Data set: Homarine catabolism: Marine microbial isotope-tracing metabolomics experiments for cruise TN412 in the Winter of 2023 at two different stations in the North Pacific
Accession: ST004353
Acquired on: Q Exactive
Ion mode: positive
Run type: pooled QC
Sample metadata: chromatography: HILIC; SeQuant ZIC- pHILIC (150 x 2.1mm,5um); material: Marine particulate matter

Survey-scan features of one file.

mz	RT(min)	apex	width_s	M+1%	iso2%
112.051	5.78	5.3e4	5	-	-
420.146	5.79	3.2e4	37	-	-
199.169	5.81	3.9e4	29	-	-
220.133	5.82	8.5e4	114	-	-
232.937	5.82	7.7e4	20	-	-
298.909	5.82	5.9e4	9	-	-
383.886	5.82	5.4e4	14	-	-
134.118	5.84	3.5e5	40	-	-
88.076	5.84	3.2e5	18	-	-
223.977	5.84	1.8e5	345	-	-
98.097	5.85	1.7e5	62	-	-
128.082	5.85	1.3e5	5	-	-
148.994	5.85	4.1e4	13	-	-
114.128	5.85	3.1e4	39	-	-
317.915	5.87	7.3e4	16	-	-
489.010	5.87	4.3e4	12	-	-
158.081	5.87	3.9e4	34	-	-
137.082	5.88	2.2e5	5	-	-
136.087	5.88	1.5e5	5	-	-
151.098	5.88	1.3e5	5	-	-
404.032	5.88	5.2e4	17	-	-
107.061	5.88	4.6e4	8	-	-
105.045	5.88	4.2e4	11	-	-
96.089	5.90	3.7e5	4	-	-
277.922	5.92	1.7e5	11	-	-
362.900	5.92	1.7e5	11	-	-
192.945	5.92	1.5e5	13	-	-
447.878	5.92	1.1e5	10	-	-
532.855	5.92	8.8e4	8	-	-
147.959	5.92	6.5e4	23	-	-
402.892	5.92	3.8e4	14	-	-
310.311	5.92	3.8e4	26	-	-
112.421	5.93	5.7e4	16	-	-
617.833	5.93	4.0e4	7	-	-
137.082	5.95	3.6e5	4	-	-
84.056	5.95	2.7e5	4	-	-
151.098	5.95	2.6e5	4	-	-
154.098	5.95	2.5e5	3	-	-
102.067	5.95	2.3e5	4	-	-
136.087	5.95	2.0e5	4	-	-
113.071	5.95	2.0e5	5	-	-
179.093	5.95	1.9e5	5	-	-
123.067	5.95	1.6e5	6	-	-
152.082	5.95	1.6e5	4	-	-
167.093	5.95	1.5e5	6	-	-
87.092	5.95	1.5e5	4	-	-
163.098	5.95	1.5e5	7	-	-
89.072	5.95	1.5e5	4	-	-
149.082	5.95	1.4e5	5	-	-
128.082	5.95	1.4e5	4	-	-
139.098	5.95	1.3e5	5	-	-
99.067	5.95	1.3e5	6	-	-
164.093	5.95	1.3e5	7	-	-
138.066	5.95	1.2e5	3	-	-
181.109	5.95	1.2e5	6	-	-
111.092	5.95	1.2e5	4	-	-
153.077	5.95	1.1e5	4	-	-
116.082	5.95	1.1e5	5	-	-
138.103	5.95	1.1e5	8	-	-
156.077	5.95	1.0e5	3	-	-
175.098	5.95	9.3e4	8	-	-
100.051	5.95	9.1e4	5	-	-
178.109	5.95	9.1e4	6	-	-
110.097	5.95	8.9e4	76	-	-
115.087	5.95	8.7e4	7	-	-
80.050	5.95	8.5e4	178	-	-
96.056	5.95	8.4e4	8	-	-
164.082	5.95	8.3e4	9	-	-
165.077	5.95	8.2e4	7	-	-
148.087	5.95	6.3e4	6	-	-
143.082	5.95	5.9e4	9	-	-
120.056	5.95	4.2e4	13	-	-
262.143	5.95	4.2e4	15	-	-
85.040	5.95	3.9e4	9	-	-
141.102	5.95	3.7e4	6	-	-
85.052	5.95	3.5e4	8	-	-
319.055	5.96	9.6e4	16	-	-
75.100	5.96	4.5e4	32	-	-
239.149	5.96	3.2e4	5	-	-
424.264	5.98	3.7e4	23	-	-
277.199	5.99	2.1e5	304	-	-
196.083	5.99	2.1e5	27	12	-
338.901	6.01	4.7e4	12	-	-
156.049	6.02	4.3e4	15	-	-
166.086	6.02	3.5e4	5	-	-
253.924	6.04	6.4e4	16	-	-
155.057	6.04	4.5e4	10	-	-
404.873	6.04	3.8e4	8	-	-
89.080	6.04	3.3e4	16	-	-
199.111	6.05	4.6e4	16	-	-
213.931	6.05	4.5e4	6	-	-
360.324	6.05	4.0e4	14	-	-
112.051	6.07	5.6e4	20	-	-
112.175	6.07	4.3e4	12	-	-
153.139	6.07	3.6e4	9	-	-
114.119	6.08	1.8e5	444	-	-
319.896	6.08	7.5e4	28	-	-
166.072	6.08	5.1e4	22	-	-
163.076	6.08	3.8e4	71	-	-
149.117	6.08	3.5e4	13	-	-
99.092	6.08	3.3e4	5	-	-
176.035	6.10	8.9e4	13	-	-
119.069	6.11	1.2e5	420	-	-
125.038	6.11	5.5e4	19	-	-
77.039	6.11	3.5e4	10	-	-
150.027	6.11	3.2e4	13	-	-
96.081	6.13	9.7e4	88	-	-
273.095	6.17	7.6e4	29	-	-
90.092	6.19	2.4e5	16	-	-
234.186	6.19	4.5e4	5	-	-
137.082	6.20	3.4e5	5	-	-
122.072	6.20	3.4e5	4	-	-
87.056	6.20	3.2e5	5	-	-
85.077	6.20	3.1e5	4	-	-
339.345	6.20	2.8e5	418	-	-
113.071	6.20	2.7e5	4	-	-
103.087	6.20	2.7e5	4	-	-
126.066	6.20	2.5e5	4	-	-
117.066	6.20	1.8e5	5	-	-
89.072	6.20	1.7e5	7	-	-
166.098	6.20	1.7e5	5	-	-
127.087	6.20	1.5e5	6	-	-
136.087	6.20	1.5e5	7	-	-
152.082	6.20	1.5e5	8	-	-
100.087	6.20	1.4e5	5	-	-
108.056	6.20	8.3e4	10	-	-
257.267	6.20	5.1e4	37	-	-
125.091	6.20	3.9e4	5	-	-
224.095	6.22	1.3e5	12	-	-
383.218	6.22	7.6e4	173	-	-
215.088	6.22	4.4e4	9	-	-
113.110	6.23	2.6e5	79	-	-
161.096	6.23	8.3e4	211	-	-
223.097	6.23	6.4e4	15	-	-
177.055	6.23	6.2e4	35	-	-
105.045	6.23	4.5e4	19	-	-
119.061	6.25	6.9e4	10	-	-
384.358	6.26	4.8e4	15	-	-
138.477	6.26	4.1e4	10	-	-
147.076	6.28	1.1e5	19	-	-
112.175	6.28	7.3e4	5	-	-
115.123	6.28	5.6e4	62	-	-
400.244	6.30	9.3e4	100	-	-
102.059	6.30	6.5e4	17	-	-
313.143	6.30	5.5e4	19	-	-
380.875	6.30	4.3e4	35	-	-
256.059	6.30	4.1e4	18	-	-
105.045	6.31	6.0e4	23	-	-
82.066	6.31	5.6e4	20	-	-
129.957	6.31	4.4e4	13	-	-
89.108	6.31	4.0e4	5	-	-
141.059	6.33	1.4e5	16	-	-
313.996	6.33	6.1e4	61	-	-
145.619	6.33	5.7e4	16	-	-
143.072	6.34	3.0e5	18	-	-
174.022	6.34	2.7e5	14	-	-
96.045	6.34	7.2e4	24	-	-
142.069	6.34	6.7e4	20	-	-
318.900	6.34	6.3e4	24	-	-
203.131	6.34	4.6e4	7	-	-
148.080	6.36	3.1e5	19	-	-
203.125	6.36	1.6e5	18	-	-
193.134	6.36	8.8e4	79	-	-
343.296	6.36	6.9e4	16	-	-
125.074	6.36	6.0e4	16	-	-
168.946	6.37	1.9e5	107	-	-
84.048	6.37	8.7e4	18	-	-
88.113	6.37	6.5e4	99	-	-
93.058	6.37	5.3e4	16	-	-
196.108	6.39	3.2e5	17	-	-
234.918	6.39	3.2e5	95	-	-
100.079	6.39	1.6e5	15	-	-
316.189	6.39	8.8e4	74	-	-
168.057	6.39	7.8e4	22	-	-
112.421	6.39	6.7e4	20	-	-
146.534	6.39	5.4e4	18	-	-
137.636	6.39	4.4e4	11	-	-
313.176	6.40	1.0e5	57	-	-
140.055	6.40	8.5e4	19	-	-
132.102	6.40	6.9e4	9	-	-
405.200	6.40	6.3e4	22	-	-
274.910	6.42	2.4e5	57	-	-
241.155	6.42	1.5e5	277	-	-
340.882	6.42	1.0e5	41	-	-
296.918	6.42	6.8e4	44	-	-
492.324	6.42	4.3e4	20	-	-
91.030	6.43	9.1e4	130	-	-
112.051	6.43	5.1e4	17	-	-
107.071	6.43	4.9e4	24	-	-
261.121	6.45	1.1e5	113	-	-
215.088	6.45	4.6e4	19	-	-
88.051	6.45	4.0e4	19	-	-
168.088	6.46	6.3e4	25	-	-
158.081	6.46	5.8e4	5	-	-
82.066	6.46	4.4e4	22	-	-
227.174	6.46	3.5e4	13	-	-
158.118	6.48	1.7e5	27	-	-
189.073	6.51	5.5e4	23	-	-
107.967	6.51	3.4e4	10	-	-
240.142	6.52	1.4e5	101	-	-
